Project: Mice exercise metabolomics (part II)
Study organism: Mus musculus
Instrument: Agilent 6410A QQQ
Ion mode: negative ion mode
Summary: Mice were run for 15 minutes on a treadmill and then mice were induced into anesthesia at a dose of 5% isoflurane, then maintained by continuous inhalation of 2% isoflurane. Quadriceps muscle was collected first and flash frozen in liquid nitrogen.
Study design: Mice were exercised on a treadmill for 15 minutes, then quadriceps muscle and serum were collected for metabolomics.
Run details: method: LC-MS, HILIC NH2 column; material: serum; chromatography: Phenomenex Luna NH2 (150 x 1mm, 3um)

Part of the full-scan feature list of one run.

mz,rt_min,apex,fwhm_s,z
209.939,14.42,7.7e2,19,-
287.919,14.44,1.1e3,8,-
330.983,14.44,7.3e2,13,-
258.927,14.45,1.3e3,18,-
176.984,14.45,1.2e3,23,-
327.024,14.45,1.1e3,30,-
196.911,14.45,9.9e2,7,-
489.294,14.45,7.3e2,29,-
250.986,14.47,1.1e3,54,-
155.950,14.49,1.2e3,11,-
463.288,14.49,8.4e2,16,-
214.921,14.49,8.1e2,19,-
390.254,14.50,1.0e3,8,-
267.069,14.50,9.5e2,16,-
194.909,14.52,1.7e3,9,-
233.052,14.52,1.3e3,12,-
177.043,14.52,1.2e3,12,-
132.999,14.52,9.7e2,5,-
417.071,14.52,7.3e2,6,-
310.906,14.54,1.6e3,45,-
461.290,14.54,9.5e2,34,-
326.029,14.55,9.0e2,14,-
404.235,14.55,8.3e2,34,-
984.005,14.55,7.4e2,17,-
132.940,14.57,1.0e3,30,-
275.113,14.57,9.4e2,12,-
327.019,14.57,9.4e2,22,-
129.095,14.57,8.8e2,86,-
487.294,14.57,7.8e2,22,-
249.040,14.60,1.7e3,7,-
171.143,14.60,1.3e3,48,-
186.979,14.60,1.2e3,91,-
174.066,14.60,1.0e3,31,-
227.208,14.60,9.3e2,10,-
138.945,14.62,1.0e3,12,-
121.034,14.64,1.0e3,41,-
135.036,14.64,8.2e2,19,-
194.940,14.65,1.6e3,31,-
268.904,14.65,9.6e2,13,-
165.047,14.65,8.9e2,19,-
